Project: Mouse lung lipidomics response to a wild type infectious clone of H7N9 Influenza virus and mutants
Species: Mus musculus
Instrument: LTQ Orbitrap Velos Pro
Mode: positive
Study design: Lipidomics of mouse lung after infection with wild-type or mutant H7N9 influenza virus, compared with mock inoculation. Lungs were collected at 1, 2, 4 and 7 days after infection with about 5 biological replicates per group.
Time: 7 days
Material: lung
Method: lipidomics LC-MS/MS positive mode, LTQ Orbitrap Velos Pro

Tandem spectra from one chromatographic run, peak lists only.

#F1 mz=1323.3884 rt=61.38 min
mz <- c(281.0535, 297.0275, 326.1265, 341.0813, 346.3051, 355.0760, 356.1679, 371.2180, 429.1600, 430.2040, 431.2436, 445.1651, 503.2247, 504.2849, 505.3692, 579.1558, 983.2836, 1022.3231, 1037.3381, 1052.1670, 1259.9756, 1261.2987)
intensity <- c(28, 11, 14, 12, 18, 36, 60, 36, 75, 42, 66, 12, 41, 45, 21, 20, 14, 10, 16, 10, 21, 100)

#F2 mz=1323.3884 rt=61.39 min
mz <- c(281.0554, 325.0755, 325.9444, 341.0438, 355.0400, 356.0626, 369.2783, 371.2101, 415.1102, 429.1246, 430.1545, 445.1655, 503.1076, 504.2182, 505.0771, 520.3474, 522.4559, 617.7031, 678.7854, 1012.7607, 1259.7529, 1260.4764)
intensity <- c(31, 23, 18, 53, 100, 14, 14, 31, 19, 55, 58, 26, 55, 44, 10, 15, 13, 9, 11, 12, 36, 81)

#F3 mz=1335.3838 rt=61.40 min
mz <- c(289.1928, 429.2090, 675.1995, 890.2040, 968.9741, 1124.1495, 1211.8496, 1275.1226, 1276.7000, 1299.1693)
intensity <- c(33, 100, 44, 34, 91, 25, 47, 33, 61, 50)

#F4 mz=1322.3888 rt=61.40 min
mz <- c(281.0389, 325.0261, 341.0049, 355.0764, 371.0871, 429.1180, 445.1494, 501.7809, 503.1289, 519.2189, 577.3383, 632.7001, 725.4025, 888.6486, 889.4429, 955.7583, 957.0959, 957.9525, 1257.2416, 1259.2958, 1262.8270, 1264.2867)
intensity <- c(28, 14, 29, 100, 14, 78, 32, 6, 28, 21, 17, 17, 5, 5, 9, 6, 16, 12, 5, 89, 5, 10)

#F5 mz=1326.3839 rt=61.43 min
mz <- c(282.0878, 283.0847, 326.9935, 341.1101, 355.0999, 356.2463, 357.1032, 372.0612, 429.1348, 430.1896, 431.3465, 432.2054, 448.1061, 504.2186, 505.2819, 521.2944, 579.2198, 801.2080, 1262.4584, 1263.4254, 1264.2549, 1309.0011)
intensity <- c(21, 22, 32, 17, 100, 83, 35, 18, 45, 40, 49, 25, 23, 20, 53, 20, 23, 21, 48, 74, 21, 29)

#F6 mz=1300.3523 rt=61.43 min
mz <- c(96.0897, 116.9833, 150.1696, 179.1609, 227.8139, 231.7526, 256.2979, 434.5005, 438.3447, 449.2933, 453.4523, 492.8824, 759.8190, 791.3013, 875.9904, 1027.4240, 1051.0947, 1158.0730, 1184.8447, 1297.0192)
intensity <- c(21, 22, 23, 19, 27, 21, 29, 26, 23, 21, 28, 25, 25, 22, 24, 25, 22, 67, 56, 100)

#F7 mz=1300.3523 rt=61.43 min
mz <- c(1265.2990, 1300.3666)
intensity <- c(2, 100)

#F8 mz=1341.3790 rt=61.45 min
mz <- c(567.5701, 705.5874, 735.3331, 745.5226, 753.2535, 758.5731, 877.9485, 895.2313, 905.2266, 928.9365, 998.8168, 1119.4456, 1154.1932, 1164.7993, 1192.6238, 1194.5020, 1255.6799, 1259.2985, 1278.0648, 1283.4481, 1323.1774, 1325.5261)
intensity <- c(15, 7, 5, 9, 11, 5, 6, 11, 11, 26, 8, 10, 9, 24, 24, 35, 12, 7, 7, 8, 100, 15)

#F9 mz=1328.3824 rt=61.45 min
mz <- c(342.0139, 356.0499, 357.0447, 373.2080, 429.2086, 430.2095, 431.0642, 432.2366, 433.0375, 447.1575, 505.2628, 507.3433, 770.5952, 1018.2898, 1024.0787, 1030.3885, 1052.8226, 1085.0779, 1226.9675, 1249.1959, 1264.3168, 1265.3778)
intensity <- c(28, 25, 55, 15, 17, 28, 54, 40, 17, 25, 23, 17, 16, 27, 17, 30, 17, 18, 15, 20, 38, 100)

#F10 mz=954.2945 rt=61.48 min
mz <- c(94.9597, 155.8432, 163.0594, 184.8870, 223.0605, 237.0779, 238.0784, 239.0751, 259.2447, 276.2347, 301.2054, 314.9670, 352.3000, 386.1263, 580.7984, 679.4609, 684.4531, 713.4614, 844.5065, 894.1686, 929.3387)
intensity <- c(3, 5, 5, 4, 8, 100, 29, 18, 4, 4, 4, 5, 4, 4, 4, 4, 5, 5, 4, 4, 4)

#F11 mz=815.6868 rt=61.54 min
mz <- c(184.0355, 184.9946, 186.0036, 796.7277, 797.7604)
intensity <- c(100, 23, 5, 11, 17)

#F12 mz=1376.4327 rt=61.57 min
mz <- c(415.3074, 771.3539, 882.0348, 896.7109, 933.6676, 1011.0320, 1011.8751, 1200.2169, 1318.2654, 1358.8845)
intensity <- c(12, 64, 36, 35, 84, 10, 92, 100, 57, 22)

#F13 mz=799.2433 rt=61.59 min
mz <- c(184.0143, 184.9665, 505.3672, 615.6410, 616.8088, 656.5490, 657.6481, 658.7023, 738.6555, 739.6063, 740.6654, 741.6385, 755.5518, 756.6650, 769.6567, 780.6285, 781.6862)
intensity <- c(100, 3, 2, 9, 3, 2, 34, 12, 3, 51, 29, 3, 17, 8, 2, 4, 16)

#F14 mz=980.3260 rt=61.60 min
mz <- c(281.1277, 355.1827, 403.3327, 429.1593, 503.4136, 582.6587, 600.7166, 678.1858, 679.3865, 697.5034, 784.7770, 796.9410, 836.9406, 858.2012, 891.9896, 894.1190, 903.3649, 905.6581, 917.7480, 945.0127, 961.9807, 962.8015)
intensity <- c(37, 34, 23, 92, 51, 25, 48, 25, 23, 62, 21, 31, 36, 26, 31, 30, 100, 40, 33, 35, 76, 56)

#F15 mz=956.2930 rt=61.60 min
mz <- c(113.1022, 139.0243, 166.8819, 209.1522, 227.2301, 237.0784, 238.0784, 239.0740, 272.7177, 289.1175, 294.1494, 303.1219, 559.8679, 559.9852, 578.8121, 586.9161, 590.4319, 658.4316, 839.8934, 899.4499, 900.4499, 907.9987)
intensity <- c(12, 11, 10, 12, 11, 100, 31, 51, 12, 11, 11, 11, 11, 11, 11, 13, 10, 11, 11, 35, 53, 11)

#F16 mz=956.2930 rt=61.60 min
mz <- c(237.0146, 238.0662, 239.0275, 685.3395, 810.7856, 899.5382, 900.5273, 906.3610, 907.2916, 938.0820)
intensity <- c(9, 5, 5, 2, 2, 13, 17, 10, 100, 3)

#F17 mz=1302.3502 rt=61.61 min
mz <- c(1301.4124, 1302.3809)
intensity <- c(80, 100)

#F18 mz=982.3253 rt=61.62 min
mz <- c(264.9946, 281.0763, 282.0573, 429.1762, 430.4250, 431.1458, 640.6257, 698.5323, 776.7659, 821.6360, 823.9922, 835.8077, 836.7886, 865.9712, 879.5291, 893.9396, 897.9131, 905.3613, 923.1826, 947.0308, 963.9502, 964.8721)
intensity <- c(6, 14, 6, 13, 6, 19, 8, 6, 8, 6, 7, 89, 100, 6, 6, 6, 8, 18, 11, 14, 42, 32)

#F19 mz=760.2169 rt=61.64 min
mz <- c(149.0442, 167.0546, 184.0723, 221.0832, 225.0418, 239.0933, 281.0500, 282.0506, 283.0471, 299.0605, 300.0612, 301.0575, 341.0163, 342.0166, 343.0143, 355.0680, 357.0658, 359.0269, 360.0281, 361.0242, 415.0349, 417.0333)
intensity <- c(100, 24, 67, 47, 43, 21, 68, 29, 31, 93, 35, 51, 36, 20, 30, 32, 22, 59, 29, 51, 31, 41)

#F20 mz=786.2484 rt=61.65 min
mz <- c(184.0246, 281.0632, 391.2916, 503.1327, 580.7906, 601.5703, 602.6334, 603.6782, 644.7001, 645.7198, 725.6118, 726.5815, 727.6260, 740.9709, 767.7560, 768.7061)
intensity <- c(100, 2, 2, 9, 3, 5, 17, 3, 10, 3, 6, 73, 17, 2, 8, 5)

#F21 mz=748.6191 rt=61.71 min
mz <- c(183.9702, 184.9664, 364.2114, 385.2482, 607.5710, 730.5804)
intensity <- c(100, 3, 13, 5, 11, 4)

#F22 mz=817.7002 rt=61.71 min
mz <- c(124.9992, 184.0723, 185.0760, 186.0767)
intensity <- c(4, 100, 23, 11)

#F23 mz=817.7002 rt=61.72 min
mz <- c(183.9943, 184.9862, 185.9654, 676.5760, 757.7528, 758.6403, 773.6489, 774.6760, 798.7500, 799.7478)
intensity <- c(100, 26, 9, 2, 4, 7, 5, 2, 14, 14)

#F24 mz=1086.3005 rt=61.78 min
mz <- c(281.0375, 341.0359, 355.0248, 357.1253, 371.0847, 372.0964, 373.0655, 429.0582, 431.1113, 445.0551, 446.0698, 447.1901, 503.2172, 504.1852, 507.3353, 603.5869, 604.7483, 999.2269, 1037.9508, 1040.3341, 1067.8386, 1068.7336)
intensity <- c(21, 30, 84, 37, 37, 53, 43, 20, 21, 100, 25, 38, 33, 21, 24, 20, 31, 27, 20, 20, 70, 92)

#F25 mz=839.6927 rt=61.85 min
mz <- c(184.0095, 653.6583, 654.6339, 655.6447, 698.6964, 778.7455, 779.7059, 780.6393, 781.3486, 792.6327, 821.7504)
intensity <- c(28, 2, 22, 4, 5, 9, 100, 35, 3, 3, 9)

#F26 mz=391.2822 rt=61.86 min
mz <- c(71.1054, 113.0411, 148.9198, 166.9427, 261.0295, 279.0719, 346.1439, 373.2867)
intensity <- c(11, 28, 96, 22, 22, 100, 2, 10)

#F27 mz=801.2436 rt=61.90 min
mz <- c(183.9874, 185.0091, 659.6210, 660.6682, 677.5979, 741.0024, 741.6870, 742.6353, 757.5471, 758.5393, 782.7942, 783.7516)
intensity <- c(100, 8, 90, 51, 4, 5, 8, 6, 13, 3, 10, 10)

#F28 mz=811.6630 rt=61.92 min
mz <- c(184.0019, 627.6272, 628.6157, 670.6798, 750.9745, 751.7001, 752.5894, 753.3822, 793.7043)
intensity <- c(23, 5, 4, 9, 11, 100, 63, 3, 4)

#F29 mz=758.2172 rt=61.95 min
mz <- c(146.9811, 149.0441, 184.0723, 221.0833, 225.0418, 239.0939, 281.0498, 294.3140, 299.0605, 339.2877, 341.0167, 355.0683, 359.0269, 364.2590, 367.3192, 369.3351, 392.2905, 395.3502, 415.0350, 429.0869, 503.1033, 574.4849)
intensity <- c(5, 9, 100, 7, 5, 3, 14, 3, 18, 7, 6, 9, 11, 4, 59, 3, 10, 27, 10, 5, 2, 2)

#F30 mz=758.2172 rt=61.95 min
mz <- c(184.0249, 221.0874, 281.0205, 298.9495, 341.0032, 355.0936, 364.2701, 367.3512, 390.2880, 391.3973, 392.2924, 393.2823, 395.3858, 415.0466, 420.3292, 429.0812, 446.3882, 503.0865, 617.6844, 698.5508, 699.5182, 740.6855)
intensity <- c(26, 4, 78, 3, 14, 13, 38, 29, 5, 4, 100, 4, 16, 8, 17, 44, 3, 81, 6, 29, 8, 29)

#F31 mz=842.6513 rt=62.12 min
mz <- c(184.0178, 184.9966, 186.1112, 195.0545, 526.7623, 630.7613, 655.6376, 656.7035, 657.6564, 658.6842, 701.6954, 757.6788, 782.7704, 783.7137, 784.7866, 795.5570, 806.7699, 810.7742, 813.4890, 823.9443, 824.7648, 833.7117)
intensity <- c(43, 4, 4, 10, 4, 5, 8, 12, 100, 3, 5, 10, 8, 11, 11, 4, 3, 4, 3, 4, 17, 5)

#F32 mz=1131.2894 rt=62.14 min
mz <- c(267.0902, 281.1725, 325.1269, 341.0286, 343.0258, 355.0598, 356.1483, 357.1558, 371.2371, 372.1891, 373.1696, 429.2326, 430.1949, 431.1377, 445.1815, 446.1685, 447.1276, 503.2243, 504.3861, 520.2092, 1114.3457, 1115.1807)
intensity <- c(21, 17, 26, 36, 15, 87, 37, 42, 100, 20, 36, 55, 31, 14, 60, 33, 35, 29, 12, 16, 15, 21)

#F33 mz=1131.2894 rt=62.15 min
mz <- c(252.0456, 267.0379, 281.0439, 325.0218, 341.0845, 342.0640, 355.1440, 356.1011, 371.1799, 372.1733, 429.1748, 430.1987, 445.1335, 446.2206, 503.1699, 519.2671, 626.8065, 807.4001, 820.7560, 991.0829, 1113.3440, 1114.0128)
intensity <- c(11, 16, 36, 25, 35, 32, 100, 35, 74, 60, 74, 35, 83, 31, 13, 11, 11, 18, 9, 10, 32, 16)

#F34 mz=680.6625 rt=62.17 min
mz <- c(311.3304, 381.3896, 407.4918, 550.3431, 563.5206, 585.5228, 599.6162, 604.6626, 608.5807, 617.5909, 620.3984, 622.6783, 623.6564, 624.4852, 635.4935, 636.3178, 644.7130, 645.7127, 661.8824, 662.6182, 663.4600, 680.6681)
intensity <- c(4, 3, 3, 2, 2, 2, 5, 18, 2, 18, 3, 27, 4, 14, 20, 2, 10, 3, 9, 100, 13, 39)

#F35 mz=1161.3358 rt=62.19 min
mz <- c(281.0546, 281.9619, 295.1825, 325.0144, 341.0745, 343.0670, 355.1260, 356.0558, 357.0287, 429.0901, 430.0767, 431.0945, 503.1513, 504.1859, 505.1466, 875.2028, 1096.4341, 1097.2499, 1111.3016, 1113.2332, 1126.5017, 1127.4406)
intensity <- c(7, 3, 3, 3, 8, 5, 26, 10, 6, 22, 20, 18, 13, 6, 7, 4, 4, 3, 3, 100, 8, 29)

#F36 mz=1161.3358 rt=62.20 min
mz <- c(250.9695, 267.0110, 281.0247, 341.0628, 342.0510, 355.1012, 356.0825, 372.0598, 415.2368, 429.0581, 430.0600, 445.2510, 446.1099, 503.1525, 504.2174, 874.3519, 1095.4701, 1110.5546, 1112.1604, 1112.9578, 1125.4919, 1126.3472)
intensity <- c(6, 9, 18, 11, 11, 37, 18, 4, 6, 33, 39, 3, 4, 17, 11, 3, 5, 6, 100, 8, 4, 29)

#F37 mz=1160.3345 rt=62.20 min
mz <- c(249.0523, 267.0374, 281.0874, 325.0161, 341.0555, 355.0545, 369.1446, 371.0959, 429.0806, 445.1793, 503.1360, 519.1846, 577.1852, 651.2313, 873.2471, 1094.3291, 1095.1523, 1110.3612, 1111.3099, 1124.4857, 1125.3400, 1142.0537)
intensity <- c(6, 5, 13, 9, 13, 49, 2, 6, 64, 7, 26, 3, 6, 3, 3, 3, 5, 16, 100, 6, 33, 3)

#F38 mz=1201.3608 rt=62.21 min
mz <- c(458.3752, 504.5002, 546.7686, 550.5421, 575.6770, 599.7561, 699.7410, 783.8562, 789.0297, 794.8386, 798.3203, 866.8861, 889.7050, 901.6333, 975.8123, 1037.1361, 1142.1188, 1143.6151, 1144.3140, 1166.2941, 1184.0311, 1185.1814)
intensity <- c(50, 41, 44, 55, 61, 52, 38, 51, 38, 40, 40, 50, 86, 76, 47, 55, 64, 48, 100, 41, 45, 43)

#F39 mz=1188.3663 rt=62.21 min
mz <- c(266.9941, 281.1248, 282.0487, 297.0361, 341.0848, 342.0493, 355.0003, 356.0663, 371.0795, 372.1541, 429.0764, 430.1898, 445.0940, 446.0997, 503.2109, 504.1813, 519.2471, 578.1665, 904.4248, 1112.3768, 1126.1580, 1171.9965)
intensity <- c(13, 12, 8, 9, 46, 15, 99, 38, 17, 15, 100, 75, 25, 10, 33, 23, 10, 11, 13, 43, 37, 11)

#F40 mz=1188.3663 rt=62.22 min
mz <- c(248.9138, 250.9656, 267.0384, 281.1418, 324.9794, 341.0034, 355.0349, 355.8916, 369.2061, 371.1957, 429.0784, 445.1516, 503.2003, 519.2157, 577.2168, 651.1899, 829.3788, 889.2119, 903.2900, 1110.6609, 1111.3097, 1125.4021)
intensity <- c(4, 4, 14, 25, 7, 14, 100, 4, 2, 10, 82, 16, 26, 3, 4, 5, 4, 3, 3, 10, 29, 24)

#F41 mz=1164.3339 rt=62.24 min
mz <- c(283.2343, 284.0232, 341.1406, 342.7731, 343.9281, 355.1204, 356.1567, 357.2172, 357.9279, 373.1357, 429.1196, 430.1440, 431.2354, 432.2366, 447.2914, 503.1501, 505.2602, 506.2221, 653.2813, 1115.1539, 1129.3425, 1146.9592)
intensity <- c(4, 4, 4, 13, 3, 11, 15, 12, 4, 4, 16, 12, 18, 11, 4, 4, 5, 3, 4, 100, 34, 3)

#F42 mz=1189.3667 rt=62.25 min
mz <- c(281.0685, 282.1906, 282.9986, 341.1029, 342.0490, 355.0190, 356.1137, 357.1166, 372.2156, 429.1417, 430.1699, 431.2298, 432.2268, 445.4832, 446.1967, 505.1752, 506.1381, 520.0674, 579.0944, 682.3068, 1114.2843, 1128.4395)
intensity <- c(39, 21, 11, 27, 24, 62, 30, 30, 13, 75, 70, 51, 16, 10, 18, 14, 27, 16, 15, 21, 100, 48)

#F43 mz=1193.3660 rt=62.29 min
mz <- c(268.0284, 281.0133, 282.0283, 340.9935, 342.0513, 343.1710, 355.1158, 356.1461, 357.1086, 358.1112, 429.2542, 430.1905, 431.1413, 432.1165, 433.1339, 503.1365, 504.3063, 506.1935, 507.1687, 1116.2628, 1130.3785, 1176.0050)
intensity <- c(19, 25, 21, 23, 22, 28, 83, 67, 79, 32, 55, 100, 74, 63, 39, 18, 18, 25, 23, 86, 46, 35)

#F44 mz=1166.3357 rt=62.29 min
mz <- c(203.7893, 256.0627, 275.0521, 324.8133, 355.9827, 369.4189, 439.6926, 446.9892, 475.0784, 478.1925, 627.8080, 629.6992, 644.0045, 916.6456, 919.1250, 926.0371, 957.6033, 1089.6654, 1150.2876, 1156.8054)
intensity <- c(53, 66, 63, 52, 61, 51, 63, 55, 63, 59, 63, 64, 62, 66, 60, 60, 69, 58, 100, 73)

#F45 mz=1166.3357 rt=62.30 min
mz <- c(430.1237, 431.0572, 1115.8492, 1117.2408, 1131.4150)
intensity <- c(13, 21, 21, 100, 32)

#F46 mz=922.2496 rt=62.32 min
mz <- c(207.0029, 237.0015, 281.0342, 311.0288, 341.0466, 355.0374, 371.0526, 385.1866, 429.0730, 445.1604, 459.1597, 503.0189, 519.1560, 533.2123, 607.2645, 836.6907, 837.7336, 862.8885, 863.8237, 903.8311, 904.8320)
intensity <- c(8, 100, 6, 15, 4, 9, 10, 4, 12, 5, 6, 3, 6, 5, 5, 5, 2, 3, 3, 3, 5)

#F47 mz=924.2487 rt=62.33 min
mz <- c(237.0580, 238.0583, 239.0381, 281.0317, 311.1512, 313.1602, 341.0705, 343.0282, 371.3042, 372.1558, 373.2144, 386.2220, 430.2817, 431.0648, 445.2706, 447.2666, 460.1841, 461.1885, 609.2070, 839.7188, 864.6941, 905.9386)
intensity <- c(100, 28, 22, 5, 13, 5, 7, 4, 6, 6, 4, 6, 6, 6, 6, 7, 5, 5, 7, 5, 5, 5)

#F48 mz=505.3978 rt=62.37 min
mz <- c(221.1326, 280.9912, 282.0677, 282.9797, 300.9347, 341.1674, 343.0322, 415.0814, 416.1042, 417.0605, 418.1479, 426.9568, 431.4674, 445.4516, 447.4190, 459.4422, 460.2481, 469.4208, 486.4080, 487.4980, 488.4204, 496.8718)
intensity <- c(20, 80, 27, 76, 6, 9, 15, 10, 9, 49, 7, 5, 9, 18, 15, 21, 41, 13, 6, 100, 19, 27)

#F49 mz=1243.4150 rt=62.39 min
mz <- c(620.5331, 751.1577, 796.9362, 814.9724, 815.5873, 834.8077, 839.5686, 859.0244, 941.9849, 943.0520, 1028.9147, 1042.7791, 1052.9702, 1089.1077, 1095.4557, 1104.2632, 1122.0166, 1152.1952, 1183.1990, 1184.0021, 1186.1847, 1225.1650)
intensity <- c(12, 13, 16, 22, 25, 38, 29, 15, 18, 24, 17, 16, 12, 22, 18, 23, 17, 18, 32, 35, 12, 100)

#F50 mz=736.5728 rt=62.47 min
mz <- c(184.0726, 185.0762, 186.0770, 736.5720)
intensity <- c(100, 25, 11, 3)

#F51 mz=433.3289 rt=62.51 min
mz <- c(99.1014, 127.0950, 141.0866, 148.9692, 208.9935, 210.9000, 239.0862, 273.9734, 275.0702, 289.1124, 293.1389, 307.2484, 318.9414, 320.9023, 322.0901, 322.9582, 343.1583, 345.0615, 397.4194, 415.3924, 416.3866, 424.8114)
intensity <- c(14, 54, 67, 21, 4, 6, 4, 5, 96, 100, 33, 23, 7, 41, 4, 26, 4, 7, 4, 18, 4, 7)

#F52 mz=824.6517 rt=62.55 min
mz <- c(183.9604, 639.5569, 641.7057, 644.7411, 683.6635, 684.5200, 764.6735, 765.6302, 806.7648)
intensity <- c(56, 3, 5, 3, 100, 3, 41, 46, 5)

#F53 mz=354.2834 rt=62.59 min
mz <- c(103.0621, 175.0339, 266.9004, 336.3942, 337.1966)
intensity <- c(100, 70, 2, 8, 31)

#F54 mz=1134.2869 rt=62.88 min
mz <- c(267.0136, 269.0158, 281.0541, 283.1076, 329.2165, 341.1331, 343.0267, 355.1427, 356.0690, 357.1104, 358.0404, 371.1319, 372.0955, 373.1198, 429.1510, 430.1258, 431.0886, 445.1171, 446.1407, 447.2233, 448.2531, 520.2390)
intensity <- c(41, 26, 35, 27, 21, 39, 37, 95, 65, 87, 44, 59, 59, 100, 33, 40, 71, 72, 89, 71, 44, 20)

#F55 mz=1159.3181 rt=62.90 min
mz <- c(266.9964, 299.9550, 341.0596, 355.1322, 356.1347, 371.0247, 372.1718, 381.1552, 430.1304, 445.0898, 520.2745, 565.7031, 639.5587, 810.8101, 884.9821, 996.6973, 997.7712, 1013.6433, 1098.1688, 1099.5081, 1141.0768, 1141.8289)
intensity <- c(24, 17, 20, 48, 30, 69, 43, 15, 18, 35, 19, 16, 21, 15, 14, 35, 23, 22, 19, 50, 100, 35)

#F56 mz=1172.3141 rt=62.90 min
mz <- c(632.3284, 695.4335, 836.7545, 838.5002, 857.7390, 878.0248, 897.0542, 1011.6659, 1031.3530, 1033.5990, 1049.1157, 1060.0928, 1089.1320, 1096.1550, 1108.3718, 1111.1310, 1112.9597, 1138.2664, 1139.0049, 1143.7765, 1155.1868, 1155.9622)
intensity <- c(29, 29, 72, 44, 32, 43, 30, 45, 32, 41, 41, 32, 40, 32, 29, 37, 63, 39, 49, 43, 78, 100)

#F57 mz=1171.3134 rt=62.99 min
mz <- c(566.4565, 611.4182, 677.7316, 766.8273, 826.9806, 835.8876, 838.6917, 879.8087, 920.6918, 929.1221, 957.0282, 957.7172, 1032.0576, 1041.3873, 1053.6934, 1078.0140, 1109.1871, 1126.3524, 1126.9718, 1130.0662, 1141.0424, 1154.0461)
intensity <- c(22, 23, 31, 24, 30, 62, 27, 26, 21, 39, 27, 24, 25, 26, 21, 20, 22, 31, 83, 23, 42, 100)

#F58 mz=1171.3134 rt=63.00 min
mz <- c(421.2851, 544.4954, 757.6117, 834.0673, 835.8457, 856.2900, 884.7916, 914.7953, 1023.2070, 1073.7377, 1085.8657, 1090.2756, 1111.2343, 1111.9781, 1112.9487, 1124.9615, 1125.9000, 1126.8623, 1136.2068, 1153.1610, 1154.1207, 1162.6265)
intensity <- c(5, 6, 5, 5, 6, 6, 5, 6, 5, 5, 7, 8, 6, 7, 5, 13, 100, 20, 5, 36, 10, 8)

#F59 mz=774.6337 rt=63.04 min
mz <- c(183.9605, 184.9183, 385.3357, 390.2157, 632.7575, 633.6270, 650.6115, 731.5061, 756.6738, 774.6398)
intensity <- c(100, 2, 2, 7, 3, 68, 5, 12, 11, 9)

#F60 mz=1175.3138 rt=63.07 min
mz <- c(565.5524, 625.4164, 630.6951, 664.5988, 725.5340, 730.1022, 811.8510, 815.6351, 836.9786, 873.9810, 892.2500, 921.4790, 975.8328, 1012.9584, 1013.7367, 1040.7883, 1068.7933, 1114.9814, 1116.0393, 1132.3394, 1157.1592, 1158.1489)
intensity <- c(36, 35, 46, 42, 32, 46, 54, 41, 32, 41, 39, 42, 36, 41, 41, 40, 32, 70, 45, 62, 76, 100)

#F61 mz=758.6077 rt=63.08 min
mz <- c(184.0430, 281.0195, 339.2878, 341.0450, 364.2643, 367.3259, 369.3562, 390.2825, 392.2830, 395.3566, 420.3424, 429.1051, 446.3909, 503.1612, 617.6040, 698.5831, 699.5314, 740.6575, 741.5099)
intensity <- c(33, 10, 7, 2, 35, 26, 3, 12, 100, 13, 39, 6, 3, 10, 8, 5, 11, 28, 2)

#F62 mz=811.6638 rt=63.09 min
mz <- c(184.0171, 392.4102, 627.6434, 628.6720, 630.6941, 670.7010, 750.7010, 751.6752, 752.6326, 753.3896, 793.8136)
intensity <- c(23, 3, 4, 5, 2, 10, 4, 70, 100, 6, 5)

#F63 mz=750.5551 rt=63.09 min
mz <- c(146.9812, 184.0723, 185.0761, 186.0767, 453.2165, 579.3571, 626.5811, 705.4971)
intensity <- c(3, 77, 16, 6, 3, 22, 25, 100)
